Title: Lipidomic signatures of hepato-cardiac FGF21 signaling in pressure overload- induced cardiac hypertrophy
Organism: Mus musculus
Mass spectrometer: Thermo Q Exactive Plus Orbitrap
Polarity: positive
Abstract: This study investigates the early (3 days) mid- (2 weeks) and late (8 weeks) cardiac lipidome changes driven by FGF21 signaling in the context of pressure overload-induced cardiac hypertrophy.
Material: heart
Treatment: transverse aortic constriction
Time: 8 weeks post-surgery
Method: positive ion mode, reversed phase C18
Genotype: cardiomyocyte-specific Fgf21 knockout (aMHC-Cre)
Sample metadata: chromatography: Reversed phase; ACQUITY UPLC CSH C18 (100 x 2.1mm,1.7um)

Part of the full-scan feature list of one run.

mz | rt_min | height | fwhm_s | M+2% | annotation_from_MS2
258.1814 | 18.93 | 3.0e6 | 136 | - |
191.1398 | 18.93 | 2.6e6 | 24 | - |
298.2489 | 18.93 | 2.6e6 | 293 | - |
267.1704 | 18.93 | 2.3e6 | 335 | - |
295.2016 | 18.93 | 2.0e6 | 291 | - |
239.1391 | 18.93 | 1.7e6 | 360 | - |
179.1374 | 18.93 | 1.5e6 | 335 | - |
283.1653 | 18.93 | 1.4e6 | 334 | - |
265.1548 | 18.93 | 1.3e6 | 336 | - |
271.1653 | 18.93 | 1.2e6 | 342 | - |
253.2274 | 18.93 | 1.1e6 | 304 | - |
203.1545 | 18.96 | 9.6e7 | 357 | - | C13H19N2+
236.1759 | 18.96 | 9.0e7 | 250 | 6 | C13H22N3O+
217.1702 | 18.96 | 2.7e7 | 304 | - | C14H21N2+
277.2024 | 18.96 | 2.3e7 | 79 | 18 |
332.3312 | 18.96 | 2.0e7 | 41 | - |
179.1181 | 18.96 | 1.5e7 | 338 | - |
241.1911 | 18.96 | 1.2e7 | 361 | 28 | C13H25N2O2+
199.1808 | 18.96 | 1.1e7 | 250 | - |
207.1494 | 18.96 | 8.9e6 | 362 | - |
360.3626 | 18.96 | 7.9e6 | 39 | - | C25H46N+
233.1651 | 18.96 | 7.7e6 | 104 | - |
237.1961 | 18.96 | 7.1e6 | 335 | - |
293.2223 | 18.96 | 6.2e6 | 26 | - |
230.1501 | 18.96 | 6.0e6 | 10 | - |
308.2332 | 18.96 | 5.1e6 | 56 | - |
244.1657 | 18.96 | 4.8e6 | 15 | - |
306.2177 | 18.96 | 4.4e6 | 120 | - |
231.1858 | 18.96 | 4.3e6 | 258 | - |
247.1806 | 18.96 | 4.1e6 | 335 | - |
282.1812 | 18.96 | 3.8e6 | 17 | - |
215.1393 | 18.96 | 3.5e6 | 336 | - |
192.1233 | 18.96 | 3.1e6 | 17 | - |
296.1969 | 18.96 | 3.0e6 | 93 | - |
284.2444 | 18.96 | 2.8e6 | 14 | - |
275.2120 | 18.96 | 2.4e6 | 54 | - |
304.2999 | 18.96 | 2.1e6 | 32 | - |
204.1386 | 18.96 | 1.8e6 | 26 | - |
227.1391 | 18.96 | 1.8e6 | 362 | - |
267.2066 | 18.96 | 1.7e6 | 360 | - |
331.2493 | 18.96 | 1.7e6 | 47 | - |
228.1345 | 18.96 | 1.4e6 | 17 | - |
322.2126 | 18.96 | 1.3e6 | 277 | - |
190.1594 | 18.96 | 1.3e6 | 352 | - |
180.1021 | 18.96 | 1.2e6 | 368 | - |
346.2966 | 18.96 | 1.2e6 | 139 | - |
290.1864 | 18.96 | 1.2e6 | 268 | - |
276.1708 | 18.96 | 1.2e6 | 315 | - |
222.1604 | 18.99 | 1.6e8 | 12 | - |
163.1232 | 18.99 | 9.4e7 | 7 | - |
211.1807 | 18.99 | 3.8e7 | 244 | - |
176.1186 | 18.99 | 3.4e7 | 7 | - |
165.1389 | 18.99 | 2.3e7 | 17 | - |
242.1864 | 18.99 | 1.6e7 | 19 | 79 |
151.1232 | 18.99 | 1.5e7 | 15 | - | C9H15N2+
238.1551 | 18.99 | 1.4e7 | 19 | - |
161.1075 | 18.99 | 1.3e7 | 141 | 24 |
193.1338 | 18.99 | 1.3e7 | 315 | - |
211.1444 | 18.99 | 1.2e7 | 63 | - | C11H19N2O2+
174.1280 | 18.99 | 1.2e7 | 359 | 26 | C12H16N+
160.1123 | 18.99 | 1.1e7 | 338 | 18 |
284.3311 | 18.99 | 1.1e7 | 7 | - |
254.2227 | 18.99 | 9.7e6 | 12 | 13 |
175.1233 | 18.99 | 7.2e6 | 17 | - |
259.1806 | 18.99 | 7.0e6 | 8 | - |
290.2227 | 18.99 | 7.0e6 | 17 | - |
190.1230 | 18.99 | 6.7e6 | 12 | - |
190.1342 | 18.99 | 6.6e6 | 17 | - |
273.2074 | 18.99 | 6.1e6 | 58 | - |
307.2605 | 18.99 | 6.0e6 | 8 | - |
233.1763 | 18.99 | 5.7e6 | 12 | - |
252.1707 | 18.99 | 5.6e6 | 46 | - |
280.2020 | 18.99 | 5.3e6 | 17 | - |
234.1603 | 18.99 | 5.3e6 | 349 | - |
290.2339 | 18.99 | 5.2e6 | 324 | - |
206.1291 | 18.99 | 5.1e6 | 8 | - |
202.1189 | 18.99 | 5.0e6 | 14 | - |
291.2180 | 18.99 | 5.0e6 | 166 | - |
287.2230 | 18.99 | 5.0e6 | 12 | - |
220.1447 | 18.99 | 4.9e6 | 326 | - |
281.2335 | 18.99 | 4.8e6 | 15 | - |
229.1549 | 18.99 | 4.8e6 | 60 | - |
176.1074 | 18.99 | 4.7e6 | 8 | - |
150.1280 | 18.99 | 4.3e6 | 203 | - | C10H16N+
153.1025 | 18.99 | 4.0e6 | 319 | - |
243.1704 | 18.99 | 4.0e6 | 342 | - |
274.2278 | 18.99 | 4.0e6 | 14 | - |
304.2496 | 18.99 | 4.0e6 | 311 | - |
284.2121 | 18.99 | 3.8e6 | 10 | - |
294.2176 | 18.99 | 3.6e6 | 51 | - |
152.1184 | 18.99 | 3.6e6 | 14 | - |
246.1603 | 18.99 | 3.5e6 | 17 | - |
259.1918 | 18.99 | 3.5e6 | 12 | - |
276.2180 | 18.99 | 3.3e6 | 14 | - |
167.1545 | 18.99 | 3.2e6 | 22 | - |
278.1976 | 18.99 | 3.0e6 | 17 | - |
274.1915 | 18.99 | 3.0e6 | 15 | - |
268.2020 | 18.99 | 3.0e6 | 150 | - |
261.1599 | 18.99 | 3.0e6 | 17 | - |
256.1809 | 18.99 | 2.9e6 | 10 | - |
